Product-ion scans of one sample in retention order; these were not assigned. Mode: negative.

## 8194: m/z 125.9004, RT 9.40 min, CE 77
	64.6505|2
	91.2820|2
	103.0965|2
	125.9000|100

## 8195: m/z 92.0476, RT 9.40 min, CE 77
	50.5246|14
	60.7301|11
	62.5636|11
	64.4545|15
	65.0147|17
	92.0478|100

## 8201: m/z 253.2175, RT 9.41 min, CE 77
	59.4345|12
	253.2172|100

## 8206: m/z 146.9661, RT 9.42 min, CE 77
	45.9935|4
	61.9885|100

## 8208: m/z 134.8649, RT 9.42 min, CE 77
	80.8984|1
	96.9217|1
	134.8657|100

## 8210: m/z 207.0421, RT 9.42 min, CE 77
	51.7848|4
	61.9885|100
	76.0318|10
	85.4782|5
	122.0649|11

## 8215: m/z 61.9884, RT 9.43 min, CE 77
	45.9935|6
	61.9885|100

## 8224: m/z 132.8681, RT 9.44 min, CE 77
	75.9913|1
	132.8681|100

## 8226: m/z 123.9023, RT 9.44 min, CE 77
	56.0843|1
	67.0487|1
	123.9023|100

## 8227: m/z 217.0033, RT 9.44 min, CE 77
	59.0139|100
	116.9352|6
	174.9929|19
	217.0030|6

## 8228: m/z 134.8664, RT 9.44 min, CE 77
	134.8656|100

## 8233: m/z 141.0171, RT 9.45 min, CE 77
	59.0139|100

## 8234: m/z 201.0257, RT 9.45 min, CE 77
	59.0139|100
	148.1775|2
	157.0364|5
	201.0258|5

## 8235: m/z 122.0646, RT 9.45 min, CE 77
	46.9708|3
	61.9885|17
	76.0316|100
	94.0297|4
	122.0647|23

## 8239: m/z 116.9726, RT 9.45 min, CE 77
	72.4548|21
	99.9261|100

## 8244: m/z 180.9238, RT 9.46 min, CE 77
	41.0147|10
	65.0232|5
	83.0252|100
	112.9227|13
	180.9238|29

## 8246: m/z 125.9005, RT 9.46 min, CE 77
	53.9215|2
	65.0589|3
	114.9102|2
	125.9000|100

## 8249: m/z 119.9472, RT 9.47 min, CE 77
	61.9885|100
	62.3649|6
	73.6690|6

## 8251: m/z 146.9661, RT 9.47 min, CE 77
	45.9935|3
	61.9885|100

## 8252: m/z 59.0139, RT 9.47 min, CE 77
	59.0141|100

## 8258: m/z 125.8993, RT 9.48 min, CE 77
	48.7958|2
	73.0546|2
	75.2931|2
	84.5934|2
	88.2127|3
	96.4698|2
	125.9001|100

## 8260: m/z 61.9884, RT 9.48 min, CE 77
	45.9935|6
	61.9885|100

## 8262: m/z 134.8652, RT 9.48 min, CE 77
	50.0584|1
	117.9281|1
	134.8656|100

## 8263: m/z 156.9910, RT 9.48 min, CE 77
	59.0139|100
	112.9230|10

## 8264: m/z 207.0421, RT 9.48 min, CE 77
	53.1861|7
	56.5473|6
	58.6762|7
	61.9885|100
	81.9505|8
	93.1906|7
	122.0652|10
	162.4102|7

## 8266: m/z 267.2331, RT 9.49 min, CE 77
	66.7968|12
	267.2331|100

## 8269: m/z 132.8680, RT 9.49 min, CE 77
	71.8917|1
	103.0656|1
	115.0964|1
	132.8681|100

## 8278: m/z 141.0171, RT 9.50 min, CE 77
	59.0140|100

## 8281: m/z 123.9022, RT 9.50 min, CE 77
	82.8916|2
	84.8676|2
	123.9023|100

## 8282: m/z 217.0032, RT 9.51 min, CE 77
	59.0140|100
	64.8837|5
	174.9930|34
	217.0037|6

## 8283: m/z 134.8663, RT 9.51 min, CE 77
	64.0225|1
	134.8656|100

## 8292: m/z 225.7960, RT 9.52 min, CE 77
	123.9023|23
	125.9000|100
	127.8979|32
	225.7963|21

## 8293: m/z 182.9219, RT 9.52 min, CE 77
	59.0137|7
	83.0253|100
	114.9203|10
	182.9212|14

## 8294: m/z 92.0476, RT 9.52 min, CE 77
	46.3364|12
	50.1831|11
	54.6904|12
	56.0933|12
	56.9070|14
	92.0475|100

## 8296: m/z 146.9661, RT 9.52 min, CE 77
	45.9935|4
	61.9885|100

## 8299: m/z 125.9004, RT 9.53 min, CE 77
	41.8648|2
	43.2768|2
	61.2854|2
	92.9008|2
	123.6811|2
	125.9000|100

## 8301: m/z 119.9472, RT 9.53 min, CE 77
	42.4280|5
	46.1246|5
	57.5582|6
	58.4014|5
	61.9885|100
	74.6250|6

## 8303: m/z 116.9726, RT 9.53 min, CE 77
	48.2013|15
	58.3089|18
	59.2512|16
	88.1507|19
	99.9260|100

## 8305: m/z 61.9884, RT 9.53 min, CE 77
	45.9935|6
	61.9885|100

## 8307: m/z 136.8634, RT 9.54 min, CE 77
	45.3252|2
	51.5211|2
	56.8765|2
	136.8630|100

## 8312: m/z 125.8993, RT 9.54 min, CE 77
	49.3643|2
	50.1908|2
	125.9001|100

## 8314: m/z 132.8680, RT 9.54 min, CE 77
	123.8399|1
	132.8681|100

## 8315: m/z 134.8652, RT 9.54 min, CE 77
	81.0933|1
	134.8656|100

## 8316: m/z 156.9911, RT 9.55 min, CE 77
	59.0139|100
	112.9227|12

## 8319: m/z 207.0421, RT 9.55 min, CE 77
	47.2045|8
	50.7587|7
	61.9885|100
	73.2293|8
	83.8541|8
	112.2514|8
	114.8317|7
	163.4051|8

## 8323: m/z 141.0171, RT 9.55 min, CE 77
	59.0139|100

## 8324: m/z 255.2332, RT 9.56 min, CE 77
	245.9314|3
	255.2332|100

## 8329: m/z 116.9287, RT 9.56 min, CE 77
	45.0211|6
	55.0159|5
	71.0504|7
	87.0337|5
	99.9259|29
	116.9287|100

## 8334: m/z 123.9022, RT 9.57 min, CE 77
	50.6684|1
	52.4402|2
	63.7804|2
	90.2177|1
	123.9023|100

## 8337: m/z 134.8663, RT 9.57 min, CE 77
	134.8656|100

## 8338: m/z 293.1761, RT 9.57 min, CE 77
	50.6864|11
	67.7175|9
	70.2228|11
	79.7209|10
	92.5213|9
	129.6344|9
	131.5546|11
	220.1472|51
	221.1548|100
	236.1061|53

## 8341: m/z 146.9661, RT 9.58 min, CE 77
	45.9936|4
	61.9885|100

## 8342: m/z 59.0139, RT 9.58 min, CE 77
	59.0140|100

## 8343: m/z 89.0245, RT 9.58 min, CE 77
	43.0191|40
	89.0246|100

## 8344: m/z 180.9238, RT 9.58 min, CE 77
	41.0147|13
	83.0252|100
	92.9776|8
	112.9229|9
	180.9238|29

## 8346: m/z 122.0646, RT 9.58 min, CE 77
	58.0757|8
	61.9884|45
	76.0317|100
	112.0512|8
	122.0646|16

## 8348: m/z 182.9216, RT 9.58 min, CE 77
	83.0253|100
	114.9203|8
	131.0729|8
	182.9223|24

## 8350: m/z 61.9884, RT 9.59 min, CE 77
	45.9936|6
	61.9885|100

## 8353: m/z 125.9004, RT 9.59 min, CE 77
	49.9399|2
	53.1009|2
	62.3443|2
	65.6281|2
	80.4574|2
	89.5723|2
	125.9000|100

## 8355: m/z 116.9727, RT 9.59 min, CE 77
	59.0137|16
	68.8969|14
	99.9264|100

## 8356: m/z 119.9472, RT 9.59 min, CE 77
	55.9669|5
	57.4199|5
	61.9885|100
	95.2921|5
	116.2738|5

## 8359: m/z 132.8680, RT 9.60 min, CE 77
	49.0177|1
	63.9376|1
	132.8681|100

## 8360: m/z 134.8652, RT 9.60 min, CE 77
	134.8656|100

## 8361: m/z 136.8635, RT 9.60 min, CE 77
	48.9616|2
	125.9215|2
	134.1427|2
	136.8630|100

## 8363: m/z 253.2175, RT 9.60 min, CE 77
	222.0505|13
	253.2171|100

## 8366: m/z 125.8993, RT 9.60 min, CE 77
	46.1526|2
	81.6614|2
	125.9001|100

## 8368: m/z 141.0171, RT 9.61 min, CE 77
	59.0140|100

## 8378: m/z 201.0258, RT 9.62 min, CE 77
	59.0139|100
	65.1401|3
	97.3571|2
	119.4535|2
	157.0369|5
	159.4647|2
	201.0261|6

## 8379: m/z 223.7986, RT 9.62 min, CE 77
	54.6557|4
	56.3565|4
	80.7087|6
	105.2820|4
	123.9023|94
	125.9000|100
	223.7994|32

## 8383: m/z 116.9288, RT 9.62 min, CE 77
	56.5012|6
	57.8351|6
	62.4561|5
	99.9262|35
	103.4941|5
	116.9286|100

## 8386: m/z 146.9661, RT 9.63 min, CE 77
	45.9935|3
	61.9885|100

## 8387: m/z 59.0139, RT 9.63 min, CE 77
	47.5260|27
	59.0139|100

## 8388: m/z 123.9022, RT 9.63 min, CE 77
	62.7588|1
	94.0301|2
	123.9024|100

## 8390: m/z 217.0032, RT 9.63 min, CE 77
	59.0140|100
	60.0680|4
	174.9933|30
	217.0029|6

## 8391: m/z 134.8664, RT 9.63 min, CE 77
	57.9145|1
	134.8657|100

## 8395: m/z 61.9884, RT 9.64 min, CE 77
	45.9935|6
	61.9885|100

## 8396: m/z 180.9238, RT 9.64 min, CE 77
	41.0146|13
	83.0253|100
	112.9228|10
	180.9243|26

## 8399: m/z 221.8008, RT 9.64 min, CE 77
	52.3905|5
	58.2987|5
	123.9023|100
	128.4630|5
	221.8011|13

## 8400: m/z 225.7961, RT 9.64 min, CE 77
	123.9028|20
	125.8999|100
	127.8976|26
	225.7968|17

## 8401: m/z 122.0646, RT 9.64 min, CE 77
	61.9886|51
	76.0316|100
	98.9422|8
	122.0645|17

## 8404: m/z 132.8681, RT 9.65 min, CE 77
	46.9925|1
	132.8682|100

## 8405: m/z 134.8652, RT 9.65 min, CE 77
	92.0343|1
	120.8468|1
	132.0950|1
	134.8657|100

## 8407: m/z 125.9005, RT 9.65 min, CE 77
	56.1689|2
	79.2955|2
	91.0473|2
	121.4614|2
	125.9001|100

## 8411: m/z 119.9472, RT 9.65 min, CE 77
	41.5338|5
	53.0014|6
	61.9885|100
	72.3314|6
	104.7438|6

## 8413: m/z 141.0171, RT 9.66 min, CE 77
	59.0139|100

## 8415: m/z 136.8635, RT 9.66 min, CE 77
	51.7733|2
	63.1597|2
	118.8250|2
	136.8631|100

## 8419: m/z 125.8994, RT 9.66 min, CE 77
	59.2834|2
	112.3877|2
	125.9000|100

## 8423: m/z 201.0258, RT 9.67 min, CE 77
	54.8999|3
	59.0139|100
	157.0361|7
	165.0804|3
	201.0251|6

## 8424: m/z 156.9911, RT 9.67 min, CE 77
	59.0139|100
	75.0140|4
	83.0311|5
	112.9226|9

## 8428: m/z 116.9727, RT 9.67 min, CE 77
	51.1793|12
	51.3620|14
	99.9260|100

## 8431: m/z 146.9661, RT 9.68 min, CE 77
	45.9936|3
	61.9885|100

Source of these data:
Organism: Escherichia coli
Mass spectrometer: Thermo Orbitrap Exploris 240
Preparation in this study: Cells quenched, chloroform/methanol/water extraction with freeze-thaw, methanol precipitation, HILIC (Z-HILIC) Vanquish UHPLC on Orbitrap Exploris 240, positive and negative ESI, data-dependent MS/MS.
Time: 4 h
Strain: clinical isolate
Material: bacterial cell pellet
Dose: 4x MIC
Study: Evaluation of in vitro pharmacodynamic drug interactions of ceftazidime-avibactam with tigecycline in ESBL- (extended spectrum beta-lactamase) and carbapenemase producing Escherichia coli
